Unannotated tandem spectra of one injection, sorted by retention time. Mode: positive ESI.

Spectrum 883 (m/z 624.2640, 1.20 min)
87.9394=100 95.0890=100 152.8411=50 157.9000=50 168.7996=50 175.1354=50 176.0815=50 184.0830=100
195.1532=50 201.1174=50 207.0216=50 215.8430=50 221.0920=100 242.1347=50 245.2456=50 249.2364=50
258.9789=50 273.2467=50 281.0727=50 289.8843=50 303.7522=50 339.3008=100 340.3060=100 367.3714=50
369.1406=100 372.1248=50 378.0748=50 381.0565=50 398.7771=50 404.1469=50 406.2233=50 472.8857=50
501.7724=50 507.8634=50 602.6855=100 611.6163=100

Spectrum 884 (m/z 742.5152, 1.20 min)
184.0773=59 337.2898=4 600.5449=4 601.5510=100 643.5891=4 683.4341=7

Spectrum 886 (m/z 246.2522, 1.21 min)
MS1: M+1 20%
41.0397=7 42.0351=4 43.0553=15 44.0505=5 55.0541=20 57.0702=26 58.0682=4 58.9951=36
61.0100=5 67.0552=30 69.0703=25 70.0655=42 71.0855=6 73.0120=4 74.0085=4 76.0217=15
79.0572=4 81.0717=33 83.0872=16 85.1015=5 86.9931=31 88.0765=65 99.0265=4 101.0421=11
102.0916=15 105.0017=9 106.0889=30 115.0604=4 116.0544=19 123.1186=6 136.0670=11 142.1616=39
166.1625=4 200.1520=12 228.2393=30 246.2503=100

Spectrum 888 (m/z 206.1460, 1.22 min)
50.0303=25 57.0362=25 58.0704=50 67.0598=50 74.0266=75 76.0781=100 83.0321=25 84.0482=50
85.0691=25 95.0575=25 97.0713=25 102.0604=25 105.9529=25 109.0712=25 116.0302=25 127.9747=25
130.0482=21 131.9091=21 132.1271=21 133.9637=21 137.0507=21 139.1681=21 140.1230=21 142.1164=21
145.0499=21 152.9159=21 155.8652=21 156.8177=25 158.0750=21 172.0156=21 176.1487=21 179.7783=21
179.9290=21 183.0092=21 184.8523=21 188.1361=25

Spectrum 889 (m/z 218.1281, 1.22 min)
74.0242=2 87.0258=4 91.0557=5 114.1336=2 117.0589=2 118.0707=17 145.0786=100 146.0740=2
147.0591=10 157.0853=4 173.0845=2

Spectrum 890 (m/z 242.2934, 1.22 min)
41.0415=14 43.0572=28 46.0654=28 47.0001=14 50.0810=12 51.0484=12 53.9678=14 57.0702=28
70.0678=14 71.0855=14 83.0705=14 95.0877=28 118.0661=14 125.0645=14 145.0770=100 147.0557=28
156.9215=12 157.0853=12 162.8961=12 165.0827=12 166.0212=12 167.9608=12 171.8000=12 171.9069=12
172.1189=14 175.1596=12 176.9834=12 181.8134=12 182.1149=12 184.1822=12 185.0817=12 186.2268=14
187.7758=12 197.1077=12 199.8141=14 237.7592=14

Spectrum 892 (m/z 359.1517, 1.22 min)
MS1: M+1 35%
54.9280=25 62.8871=25 64.0279=25 73.0300=25 85.9098=25 89.0619=50 98.9831=50 109.0712=25
114.0991=25 117.0604=50 122.1071=25 124.0810=25 130.0739=50 130.8267=25 132.0674=25 157.9443=25
161.0966=25 168.9202=25 169.1065=25 172.0451=25 173.0789=25 185.9814=25 187.9356=25 189.8401=25
213.9765=50 215.9690=25 217.1893=25 224.0842=25 224.2378=25 232.1005=25 234.0809=25 243.0936=100
247.0758=25 263.9968=25 271.0929=75 285.0997=50

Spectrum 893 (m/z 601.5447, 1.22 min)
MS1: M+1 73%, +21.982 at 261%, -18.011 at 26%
81.0730=19 93.0730=38 96.8582=19 109.1006=19 117.0421=19 121.0765=19 134.1329=19 140.0182=19
145.8770=19 179.1344=19 216.1529=19 234.7932=19 260.7620=19 261.2888=19 275.2740=19 281.7825=19
308.9697=19 311.9163=19 312.2962=19 321.7319=19 341.9960=19 343.7630=19 359.1033=19 366.8411=19
371.8431=19 374.8682=19 384.9980=19 392.6855=19 393.3402=19 396.1883=19 396.7144=19 400.7161=19
400.8398=19 418.0750=19 595.2188=38 601.5375=100

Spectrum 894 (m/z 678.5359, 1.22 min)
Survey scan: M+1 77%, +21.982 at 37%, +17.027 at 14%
41.9549=2 45.0683=2 65.0451=2 86.1053=5 104.0061=2 112.8834=2 148.0373=2 149.1079=2
160.9986=2 178.9745=2 184.0774=100 201.1214=2 285.0593=2 294.0388=2 297.1678=2 305.1255=2
307.3217=2 311.7873=2 314.1143=2 331.3413=2 343.8776=2 403.1589=2 453.4692=2 458.1919=2
460.7797=2 467.3614=2 468.3281=2 475.3187=2 477.4781=2 489.8595=2 497.4597=2 528.8170=2
537.5071=5 540.4370=2 601.5340=5 678.5349=47

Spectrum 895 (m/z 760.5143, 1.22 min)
184.0793=100 185.0836=7 186.0810=2

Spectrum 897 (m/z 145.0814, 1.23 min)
43.0553=6 46.0177=6 52.9884=6 57.0691=12 62.9295=100 67.9779=6 68.9897=6 72.0521=6
76.0230=6 83.0258=12 86.0649=6 88.0977=6 91.0571=24 93.0581=6 99.0573=6 103.0567=6
103.9603=12 104.9096=5 105.1386=5 107.0407=5 108.0463=5 110.9092=5 111.0143=5 111.9417=6
113.9911=5 115.0589=5 117.0574=6 117.9318=5 118.0692=49 118.9688=5 120.1444=5 124.0060=6
128.0574=18 130.0739=6 131.9673=12 145.0787=24

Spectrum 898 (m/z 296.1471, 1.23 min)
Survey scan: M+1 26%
59.0555=3 69.0329=5 87.0482=5 101.0605=3 103.0453=3 133.0901=3 136.0638=5 149.0325=5
150.0809=23 156.0163=3 164.0948=100 165.0593=3 296.1489=5

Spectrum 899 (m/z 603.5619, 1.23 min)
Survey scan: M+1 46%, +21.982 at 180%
69.0703=10 121.1091=5 135.1130=5 149.9414=5 160.8952=5 164.0966=15 177.1705=5 186.2230=5
188.1265=5 207.0825=5 207.9348=5 217.0279=5 217.2536=5 228.2436=5 233.9693=5 238.1322=5
239.8159=5 247.2461=10 262.1870=5 265.2658=10 265.7009=5 280.9081=5 282.2452=5 296.1296=10
303.3510=5 312.0058=5 317.3007=5 327.7316=5 329.1145=5 339.2960=5 347.2270=5 414.8516=5
430.4703=5 435.8757=5 438.1261=5 603.5662=100

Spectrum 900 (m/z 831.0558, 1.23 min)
86.0975=3 90.8694=3 103.0610=3 125.0033=3 184.0793=100 185.0837=6 210.9939=3 478.3632=3
515.3212=3 603.5731=3 647.5461=4 662.4689=3 664.5577=3 732.5715=3 771.5325=4 772.5478=3
813.5500=3

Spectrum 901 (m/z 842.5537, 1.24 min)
184.0832=14 263.1140=4 286.9228=4 384.3835=4 415.3470=6 538.3549=4 643.8535=4 699.5808=4
701.5746=100 783.4806=4 803.7787=4 830.5984=6 831.6113=11

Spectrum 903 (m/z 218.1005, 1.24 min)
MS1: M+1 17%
55.0594=3 88.0766=3 105.0032=3 118.0646=9 128.0590=4 130.0691=3 144.0884=3 145.0804=100
147.0592=13 155.0680=3 157.0836=3 173.0716=3 199.1612=3

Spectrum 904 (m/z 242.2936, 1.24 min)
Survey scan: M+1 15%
43.0553=10 46.0711=20 57.0670=10 67.0541=10 71.0844=10 75.0337=10 88.0265=10 91.0396=10
142.1700=10 143.9097=10 145.0804=41 147.0626=10 151.0759=10 153.0829=9 154.0302=9 157.0730=10
157.8366=9 158.0804=9 159.0909=9 160.9113=9 165.0864=9 166.0376=9 167.0514=10 169.0664=10
172.0581=9 173.8991=9 175.2230=9 176.0798=9 181.1660=9 182.1927=9 197.0683=10 209.0915=9
209.2521=9 212.2389=10 240.0270=10 242.2946=100

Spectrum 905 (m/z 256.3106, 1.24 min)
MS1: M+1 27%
43.0553=10 45.0344=100 55.0594=5 57.0702=4 59.0491=5 60.0882=5 73.0421=5 74.0605=5
84.0443=10 87.0495=10 88.0739=5 89.0619=66 97.0783=5 102.0888=5 105.0666=5 113.0597=5
122.0807=5 123.0703=5 133.0933=10 150.0688=5 158.1581=5 168.0738=5 181.0185=4 181.1452=4
193.2048=5 200.7769=4 203.7811=4 207.9875=4 208.9269=4 210.1312=4 217.1190=5 227.1727=5
239.0874=5 239.2004=5 242.2990=5 254.3030=5

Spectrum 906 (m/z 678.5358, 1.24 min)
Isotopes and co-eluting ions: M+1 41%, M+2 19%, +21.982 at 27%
86.0975=8 89.0646=3 132.9523=3 184.0774=100 473.3294=3 537.5139=3

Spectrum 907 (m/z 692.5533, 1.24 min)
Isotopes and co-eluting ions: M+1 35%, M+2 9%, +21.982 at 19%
184.0813=100 551.5101=3 692.5472=44

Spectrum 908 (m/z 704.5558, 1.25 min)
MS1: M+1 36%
184.0793=100 704.5521=74

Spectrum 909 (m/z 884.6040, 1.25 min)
184.0813=94 704.5558=100

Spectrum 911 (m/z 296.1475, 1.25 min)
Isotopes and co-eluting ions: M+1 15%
57.0362=3 59.0523=3 69.0341=2 85.0302=3 87.0482=6 101.0647=3 115.0483=2 149.0273=6
150.0826=21 164.0983=100

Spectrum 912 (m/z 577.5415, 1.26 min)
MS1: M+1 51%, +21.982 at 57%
57.0713=4 67.0564=4 71.0915=4 81.0717=6 85.1015=6 89.0632=4 95.0877=6 97.1059=4
123.1202=4 137.1314=4 151.8750=2 153.1419=2 154.9892=2 159.0767=2 164.1019=6 185.9833=2
187.0966=2 193.0779=2 193.9850=2 195.2142=2 195.7939=2 199.2325=2 203.7830=2 204.1824=2
208.2084=2 208.7928=2 239.2438=7 265.2634=4 313.0641=2 314.0322=2 327.1008=2 334.8168=2
380.9525=4 480.4155=4 575.7650=7 577.5367=100

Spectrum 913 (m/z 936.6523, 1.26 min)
50.9882=50 184.0755=100 219.8506=50 253.9893=50 284.8625=50 299.9727=50 337.2616=26 340.8094=26
342.1182=26 347.1143=26 349.2147=26 355.2124=26 356.4133=26 360.2227=26 362.0362=26 363.0075=26
373.7236=26 398.0564=26 398.3172=26 398.9570=26 399.9204=50 401.0538=26 404.8142=26 408.0441=26
410.7085=26 412.8131=50 548.2935=50 577.5502=76 581.9492=50 648.9271=50 700.8562=26 702.9114=26
705.2944=26 740.5352=26 745.4960=50 898.6208=50

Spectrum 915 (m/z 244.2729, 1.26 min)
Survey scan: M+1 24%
57.0734=8 58.0672=15 71.0891=12 74.0242=19 76.0793=8 79.0585=8 81.0717=12 85.1041=8
101.9525=8 103.0609=8 108.9201=4 110.0996=4 112.0414=4 114.0766=4 117.0619=19 119.0884=4
121.1059=8 122.8568=4 123.0843=4 124.0419=4 130.0707=100 132.0593=4 135.0836=4 136.0523=4
137.0047=4 139.0620=4 141.9121=4 143.0629=8 144.0783=8 157.1540=8 164.0623=4 164.9871=4
166.1371=4 167.9153=4 172.0673=8 244.2739=36

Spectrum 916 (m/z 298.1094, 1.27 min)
56.0503=3 57.0713=4 60.0468=3 61.0122=5 67.0529=3 68.8905=3 69.0715=3 71.0855=3
74.0980=4 75.0288=3 81.0717=4 83.0859=4 93.0703=3 95.0877=3 97.0339=3 121.0688=3
136.0654=100 149.0925=3 164.0983=4 166.1082=3 169.0773=3 250.2716=3 262.2643=3 280.2794=4
282.0563=4 285.1946=3 285.9523=3

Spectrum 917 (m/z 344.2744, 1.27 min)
45.0344=57 56.0513=3 69.0726=3 83.0898=3 85.1015=3 87.0455=3 89.0619=100 98.9859=28
109.1065=3 133.0884=48 151.0241=3 174.9979=3 177.1218=4 240.2731=5 270.0919=3 298.3562=4
308.3105=3 327.0932=10 344.2713=3

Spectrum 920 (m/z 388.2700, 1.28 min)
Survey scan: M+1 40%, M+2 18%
44.9034=5 45.0344=27 57.0745=8 69.9832=5 71.0868=13 87.0416=5 89.0606=100 101.0620=13
101.8646=5 111.0455=38 114.9444=5 117.0605=8 129.0598=69 133.0918=49 141.1698=3 142.0394=3
142.9420=3 145.1092=3 147.0780=8 147.8733=3 148.1297=3 149.0274=3 151.0742=3 166.0449=5
177.1163=15 189.9099=3 194.1124=5 211.1287=3 215.8226=3 216.2171=3 217.8984=3 221.1487=3
223.0127=3 223.1533=3 327.2154=5 371.2420=8

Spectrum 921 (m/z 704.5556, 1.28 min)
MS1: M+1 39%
184.0813=100 704.5522=77

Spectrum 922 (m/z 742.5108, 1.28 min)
184.0813=60 601.5345=10 704.5522=100

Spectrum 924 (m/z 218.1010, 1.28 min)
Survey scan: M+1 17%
58.9983=6 65.0383=2 67.0553=2 70.0714=2 73.0109=2 74.0267=2 84.0998=2 86.9918=2
88.0805=6 91.0531=2 95.0836=2 98.8644=2 105.0033=4 106.0890=2 113.9896=2 114.1322=4
116.0591=2 117.0757=2 118.0692=17 128.0527=4 130.0724=4 131.0664=2 132.0448=2 139.8770=2
143.1016=2 144.0936=2 145.0821=100 146.0639=4 147.0643=17 156.0760=4 157.0854=6 170.8069=2
172.1245=2 173.0772=4 194.2083=2 200.2138=4

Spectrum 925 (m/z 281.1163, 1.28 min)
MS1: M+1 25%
54.8947=14 57.0734=27 80.0350=27 81.0465=27 88.0779=14 102.0647=14 104.0334=14 106.1397=14
113.0553=14 116.0363=14 122.0761=41 122.8989=14 123.0812=100 130.0676=14 133.0691=27 140.0383=14
145.0855=41 149.0291=54 150.0293=41 151.0311=54 165.0883=27 173.0680=14 185.0952=14 196.9698=14
198.2559=12 200.2038=12 201.0200=12 202.0215=14 203.0675=14 204.9987=12 210.1028=14 222.1405=14
236.1088=14 239.7485=14 265.0302=14 281.1202=41

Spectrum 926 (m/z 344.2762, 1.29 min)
45.0353=53 57.0766=3 70.0679=5 73.0673=5 87.9078=3 89.0606=100 91.9188=3 95.0877=3
98.9846=15 101.9157=3 111.1032=3 116.0727=3 117.0194=3 123.0594=3 131.0712=3 132.1676=3
133.0901=36 135.1131=3 136.0507=3 145.0330=3 165.0178=3 172.0876=3 175.0036=3 183.1025=3
190.7825=3 191.0038=3 191.8905=3 197.0645=3 199.0204=3 207.1958=3 212.9787=3 240.2797=8
298.2884=5 305.1970=5 327.0883=11 327.2052=5

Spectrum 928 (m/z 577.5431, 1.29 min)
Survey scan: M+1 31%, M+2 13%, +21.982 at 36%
69.0703=7 95.0877=7 109.1007=7 123.1265=7 136.8485=4 137.1430=7 151.1278=4 156.1357=4
163.8914=4 175.2193=4 191.1223=4 193.1971=4 202.0035=4 219.2114=4 239.2482=7 240.2274=4
244.8455=4 247.2572=7 265.2590=11 266.0951=4 267.0749=4 283.3111=4 290.9313=4 298.9806=4
311.7825=4 325.7755=4 333.7891=4 347.8873=4 360.6552=4 368.9250=7 381.7980=4 388.3090=4
397.9809=4 407.6981=4 509.1570=7 577.5505=100

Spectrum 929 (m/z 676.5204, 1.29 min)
62.9094=4 75.9973=4 95.0932=8 97.1074=8 110.1203=8 124.8431=4 133.0918=4 137.9523=4
147.9245=4 148.8747=4 184.0813=100 192.1768=4 237.1854=4 241.9885=4 247.9427=4 253.8820=4
284.0212=4 289.3466=4 302.7932=4 321.3768=4 321.7775=4 370.8387=4 372.0196=4 372.3449=4
379.2101=4 382.2815=4 383.9594=4 403.6729=4 404.0937=4 422.3333=4 483.2909=4 503.8087=4
516.3076=4 535.4990=19 577.5438=15 676.5161=39

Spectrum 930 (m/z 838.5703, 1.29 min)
86.0989=6 155.9952=3 161.8200=3 170.8546=3 174.0252=3 175.0835=3 183.9288=3 184.0794=100
185.0799=24 186.0793=6 192.8105=3 249.2833=3 287.6923=3 294.1113=6 376.2711=3 413.7133=3
454.3648=3 457.2361=3 459.5440=3 460.5025=3 560.7136=3 599.4131=3 604.4022=3 604.9620=3
610.0922=3 632.5000=3 676.5270=6 697.5604=9 720.4576=6 740.8759=6 757.5281=6 758.5961=6
763.8384=6 804.5640=6 821.5427=6 836.0918=6

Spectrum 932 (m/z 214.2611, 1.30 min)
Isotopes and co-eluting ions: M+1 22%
41.0397=16 43.0562=23 44.0523=8 46.0654=54 57.0723=31 67.0575=8 69.0656=8 71.0500=16
72.0819=16 79.0360=8 81.0742=16 81.9637=8 84.0417=8 85.1015=8 85.9802=8 91.0557=16
92.0387=8 95.0726=8 96.0728=8 99.0615=8 100.0374=8 105.0709=8 108.0579=8 111.0054=8
113.9010=8 117.9714=8 123.0905=8 125.0425=8 138.0810=8 139.9451=8 141.0829=8 145.0482=8
146.0112=8 151.0500=8 152.0448=8 214.2644=100

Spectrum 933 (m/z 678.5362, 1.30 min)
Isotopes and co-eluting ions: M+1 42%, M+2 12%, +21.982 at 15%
86.0988=2 184.0774=100 678.5276=35

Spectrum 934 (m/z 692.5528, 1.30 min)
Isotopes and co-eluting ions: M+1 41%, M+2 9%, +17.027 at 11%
184.0793=100 551.5165=2 692.5507=55

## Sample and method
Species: Homo sapiens
Acquired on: ABI Sciex 6600 TripleTOF
This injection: strain: MCF-7; material: breast cancer cells; genotype: YEATS9 knockdown; sample source: MCF-7 cell; chromatography: Reversed phase; ACQUITY UPLC BEH Amide (100 x 2.1mm,1.7um)
Title: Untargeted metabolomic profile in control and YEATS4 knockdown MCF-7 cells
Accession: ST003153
